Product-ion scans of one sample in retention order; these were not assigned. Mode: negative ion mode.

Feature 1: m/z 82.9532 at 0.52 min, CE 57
Peak	Peak m/z	rel_int
1	82.9532	10000
2	66.9583	1182

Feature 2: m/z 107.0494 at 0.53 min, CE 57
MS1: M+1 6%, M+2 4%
Peak	Peak m/z	rel_int
1	107.0493	10000
2	97.1623	105

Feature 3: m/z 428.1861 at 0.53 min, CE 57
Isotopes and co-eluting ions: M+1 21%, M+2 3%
Peak	Peak m/z	rel_int
1	428.1864	10000
2	227.1392	2905
3	200.0392	1880
4	130.0868	1675
5	183.1492	1057
6	165.1427	792

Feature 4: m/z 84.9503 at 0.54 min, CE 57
Peak	Peak m/z	rel_int
1	84.9503	10000
2	68.9553	1195
3	52.9603	70

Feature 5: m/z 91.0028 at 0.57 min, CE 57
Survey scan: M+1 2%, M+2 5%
Peak	Peak m/z	rel_int
1	84.0133	10000
2	74.1071	7817
3	54.0578	7163
4	59.9479	6880

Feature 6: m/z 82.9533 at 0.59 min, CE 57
Peak	Peak m/z	rel_int
1	82.9532	10000
2	66.9583	1150

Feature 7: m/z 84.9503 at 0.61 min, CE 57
Peak	Peak m/z	rel_int
1	84.9503	10000
2	68.9554	1009
3	60.0816	103

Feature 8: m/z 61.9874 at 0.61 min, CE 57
Peak	Peak m/z	rel_int
1	61.9874	10000

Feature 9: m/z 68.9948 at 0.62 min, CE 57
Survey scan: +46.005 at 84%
Peak	Peak m/z	rel_int
1	68.9948	10000
2	54.1845	407

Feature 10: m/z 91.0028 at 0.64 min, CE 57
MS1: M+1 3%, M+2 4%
Peak	Peak m/z	rel_int
1	51.5261	10000

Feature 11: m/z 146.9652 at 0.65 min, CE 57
Peak	Peak m/z	rel_int
1	61.9874	10000
2	102.9479	1295
3	87.9244	844
4	123.9457	503

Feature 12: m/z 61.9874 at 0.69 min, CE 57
Peak	Peak m/z	rel_int
1	61.9874	10000

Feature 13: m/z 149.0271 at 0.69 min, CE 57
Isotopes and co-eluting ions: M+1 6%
Peak	Peak m/z	rel_int
1	73.6334	10000
2	149.0270	9839
3	123.6419	9492
4	88.7378	8965
5	120.5851	8306
6	138.0168	8013

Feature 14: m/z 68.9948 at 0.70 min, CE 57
Peak	Peak m/z	rel_int
1	68.9948	10000
2	51.9625	444
3	58.2807	440
4	57.6870	423
5	52.9670	402

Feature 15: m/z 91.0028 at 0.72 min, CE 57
Peak	Peak m/z	rel_int
1	67.0358	10000
2	59.4677	9580
3	68.7749	9282

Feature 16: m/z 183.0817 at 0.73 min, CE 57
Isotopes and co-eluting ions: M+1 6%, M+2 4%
Peak	Peak m/z	rel_int
1	183.0818	10000
2	139.0917	7515
3	139.0503	1469
4	112.9846	762
5	95.0246	533
6	139.0391	371
7	76.0469	358
8	162.9991	344
9	68.9945	323
10	51.9351	305

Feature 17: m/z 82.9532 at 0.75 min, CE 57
Peak	Peak m/z	rel_int
1	82.9532	10000
2	66.9583	1246
3	50.9633	77

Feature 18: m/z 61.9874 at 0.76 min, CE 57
Peak	Peak m/z	rel_int
1	61.9874	10000

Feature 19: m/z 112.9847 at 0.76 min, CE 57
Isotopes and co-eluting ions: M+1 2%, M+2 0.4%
Peak	Peak m/z	rel_int
1	68.9948	10000
2	112.9847	420

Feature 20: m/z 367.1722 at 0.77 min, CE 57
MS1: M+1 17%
Peak	Peak m/z	rel_int
1	183.0811	10000
2	346.2659	3699
3	104.9355	3398
4	122.7533	3020
5	107.5901	2944
6	55.6904	2856
7	106.7082	2776
8	77.2856	2729

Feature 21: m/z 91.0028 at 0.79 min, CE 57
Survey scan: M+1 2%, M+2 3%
Peak	Peak m/z	rel_int
1	69.9285	10000
2	73.5059	9292
3	74.6712	8550
4	71.5632	7935

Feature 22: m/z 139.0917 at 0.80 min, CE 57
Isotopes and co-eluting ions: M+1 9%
Peak	Peak m/z	rel_int
1	139.0917	10000
2	90.4379	1392
3	106.6274	1226
4	55.2856	1152

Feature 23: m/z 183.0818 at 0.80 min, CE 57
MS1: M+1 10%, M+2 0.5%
Peak	Peak m/z	rel_int
1	183.0818	10000
2	139.0918	9951

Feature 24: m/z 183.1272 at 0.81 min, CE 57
Peak	Peak m/z	rel_int
1	139.0918	10000

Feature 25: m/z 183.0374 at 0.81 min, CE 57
Peak	Peak m/z	rel_int
1	139.0918	10000

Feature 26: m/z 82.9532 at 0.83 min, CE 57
Peak	Peak m/z	rel_int
1	82.9532	10000
2	66.9583	1171

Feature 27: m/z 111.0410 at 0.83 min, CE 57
Peak	Peak m/z	rel_int
1	101.7241	10000
2	99.6696	7504
3	58.7867	7413

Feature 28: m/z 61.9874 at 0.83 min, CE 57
Peak	Peak m/z	rel_int
1	61.9874	10000

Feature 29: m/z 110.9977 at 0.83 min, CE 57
Peak	Peak m/z	rel_int
1	94.2223	10000
2	56.1959	9565
3	103.2955	9428
4	64.5225	9136
5	54.0366	9021
6	51.1654	8678

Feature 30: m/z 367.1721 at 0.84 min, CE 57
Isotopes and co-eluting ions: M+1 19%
Peak	Peak m/z	rel_int
1	183.0813	10000
2	190.8568	4114
3	79.1591	3972
4	104.9340	3916
5	60.2358	3655
6	71.4560	3159

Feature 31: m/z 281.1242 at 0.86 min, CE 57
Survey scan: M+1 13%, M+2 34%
Peak	Peak m/z	rel_int
1	121.9785	10000
2	50.3529	9951
3	106.5103	9609
4	70.6199	9438
5	199.6035	9390
6	170.2556	9199
7	75.4850	9087
8	174.4271	8931
9	54.5639	8428

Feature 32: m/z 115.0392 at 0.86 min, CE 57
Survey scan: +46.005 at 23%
Peak	Peak m/z	rel_int
1	60.8047	10000

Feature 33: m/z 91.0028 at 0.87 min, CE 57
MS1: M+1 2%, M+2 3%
Peak	Peak m/z	rel_int
1	76.0955	10000
2	78.0912	9331

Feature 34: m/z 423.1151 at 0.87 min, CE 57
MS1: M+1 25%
Peak	Peak m/z	rel_int
1	356.8492	10000
2	112.1105	9492
3	68.6575	9155
4	236.0748	8506

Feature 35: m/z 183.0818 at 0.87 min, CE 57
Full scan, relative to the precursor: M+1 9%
Peak	Peak m/z	rel_int
1	183.0818	10000
2	139.0918	9287

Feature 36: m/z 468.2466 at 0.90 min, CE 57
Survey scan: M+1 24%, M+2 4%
Peak	Peak m/z	rel_int
1	89.0234	10000
2	199.8691	7676
3	341.9258	6890
4	128.9598	6538

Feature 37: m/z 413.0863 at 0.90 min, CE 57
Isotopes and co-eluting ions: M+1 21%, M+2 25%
Peak	Peak m/z	rel_int
1	302.5632	10000
2	205.4692	6196
3	75.8235	5908
4	348.5036	5635
5	50.6115	5566
6	149.3395	4844
7	249.0287	4741
8	94.7600	4680
9	63.4390	4575
10	59.1466	4353

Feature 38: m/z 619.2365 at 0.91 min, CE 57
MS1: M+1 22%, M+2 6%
Peak	Peak m/z	rel_int
1	241.1197	10000
2	347.3778	1979
3	104.9422	1908
4	105.9204	1425

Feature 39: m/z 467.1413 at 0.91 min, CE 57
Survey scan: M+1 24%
Peak	Peak m/z	rel_int
1	89.0235	10000
2	70.9469	1020
3	96.9858	853
4	95.0712	843
5	83.0785	779
6	104.9500	680

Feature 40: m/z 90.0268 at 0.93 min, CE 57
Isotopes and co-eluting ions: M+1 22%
Peak	Peak m/z	rel_int
1	90.0269	10000
2	88.0111	312
3	72.0160	279
4	59.0408	264

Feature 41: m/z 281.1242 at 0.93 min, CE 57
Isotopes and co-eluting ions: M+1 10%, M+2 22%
Peak	Peak m/z	rel_int
1	61.9874	10000
2	67.0968	3223
3	104.9453	3037
4	135.0466	2942

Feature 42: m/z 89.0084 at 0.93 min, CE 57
Peak	Peak m/z	rel_int
1	71.0128	10000
2	87.0077	7119
3	50.0312	4630

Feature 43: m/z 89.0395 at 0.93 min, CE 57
Peak	Peak m/z	rel_int
1	71.0126	10000
2	87.0077	7246
3	65.1018	3260
4	54.7528	2869

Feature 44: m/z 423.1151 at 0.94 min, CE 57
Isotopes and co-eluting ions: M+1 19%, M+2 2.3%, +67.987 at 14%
Peak	Peak m/z	rel_int
1	367.9437	10000
2	77.1316	7920
3	186.6059	7222
4	102.1767	6973
5	74.0743	6851
6	415.6676	6826
7	87.7061	6553

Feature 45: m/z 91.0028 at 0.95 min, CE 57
Peak	Peak m/z	rel_int
1	78.1425	10000
2	80.1188	8108
3	71.9436	8025
4	85.7461	7799
5	53.6436	7494

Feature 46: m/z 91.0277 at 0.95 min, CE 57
Peak	Peak m/z	rel_int
1	91.0277	10000
2	50.1643	671
3	83.6053	641
4	81.5571	637
5	58.1159	592

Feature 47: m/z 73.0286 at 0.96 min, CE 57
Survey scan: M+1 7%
Peak	Peak m/z	rel_int
1	73.0286	10000
2	61.4852	134

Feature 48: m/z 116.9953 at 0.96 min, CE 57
Peak	Peak m/z	rel_int
1	73.0286	10000
2	99.0078	950

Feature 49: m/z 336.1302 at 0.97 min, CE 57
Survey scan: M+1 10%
Peak	Peak m/z	rel_int
1	117.0183	10000
2	73.0284	3765
3	66.7059	2170
4	275.5951	2057
5	168.6339	2056
6	284.3825	2042
7	248.5519	1842
8	166.6205	1815
9	59.1505	1683
10	61.8405	1641

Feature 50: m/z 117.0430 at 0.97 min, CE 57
Peak	Peak m/z	rel_int
1	73.0286	10000
2	99.0079	1051

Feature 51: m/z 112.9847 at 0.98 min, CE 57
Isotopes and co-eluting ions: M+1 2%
Peak	Peak m/z	rel_int
1	68.9948	10000
2	112.9848	469

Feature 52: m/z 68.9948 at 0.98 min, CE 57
Peak	Peak m/z	rel_int
1	68.9947	10000
2	51.0410	560
3	55.6649	464
4	51.4900	395
5	57.0814	384

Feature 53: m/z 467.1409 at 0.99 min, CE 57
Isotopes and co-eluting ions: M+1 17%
Peak	Peak m/z	rel_int
1	89.0235	10000
2	376.3098	2098
3	285.1770	1987
4	68.8786	1896
5	86.9696	1838

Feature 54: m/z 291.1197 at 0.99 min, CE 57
Peak	Peak m/z	rel_int
1	117.0186	10000
2	116.9947	4995
3	73.0285	4739
4	104.9473	4487
5	247.1072	4475

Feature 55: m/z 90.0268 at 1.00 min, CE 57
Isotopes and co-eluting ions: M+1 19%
Peak	Peak m/z	rel_int
1	90.0268	10000
2	60.0735	349
3	69.3927	348

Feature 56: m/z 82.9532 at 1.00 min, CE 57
Peak	Peak m/z	rel_int
1	82.9532	10000
2	66.9583	990

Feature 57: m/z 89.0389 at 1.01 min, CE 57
Peak	Peak m/z	rel_int
1	87.0080	10000
2	71.0126	7756
3	74.0023	6414

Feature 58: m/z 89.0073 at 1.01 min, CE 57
Peak	Peak m/z	rel_int
1	85.0902	10000
2	56.6508	9964
3	56.3441	9328

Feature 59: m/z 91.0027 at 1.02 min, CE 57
Peak	Peak m/z	rel_int
1	85.1502	10000
2	83.7082	8515
3	66.7193	7916
4	57.9522	6756

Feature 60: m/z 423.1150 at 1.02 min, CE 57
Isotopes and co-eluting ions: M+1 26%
Peak	Peak m/z	rel_int
1	78.9026	10000
2	393.9951	9438
3	378.3209	9263
4	159.0907	8770
5	64.9268	8325
6	87.0089	8135
7	71.0756	8091

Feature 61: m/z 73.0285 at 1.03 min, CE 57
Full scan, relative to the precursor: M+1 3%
Peak	Peak m/z	rel_int
1	73.0285	10000
2	67.0558	132
3	55.1029	114
4	52.4546	114

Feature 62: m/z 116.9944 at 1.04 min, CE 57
Peak	Peak m/z	rel_int
1	73.0286	10000
2	99.0078	1083

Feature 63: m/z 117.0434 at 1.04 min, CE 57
Peak	Peak m/z	rel_int
1	73.0286	10000
2	99.0078	1092

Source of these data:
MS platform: Thermo Q Exactive HF hybrid Orbitrap
Run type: medium control
Material: bacterial growth medium
Treatment: Mefloquinehydrochloride
Medium: Brain Heart Infusion
Dose: 20 µM
Sample: sample source: bacterial growth media
Title: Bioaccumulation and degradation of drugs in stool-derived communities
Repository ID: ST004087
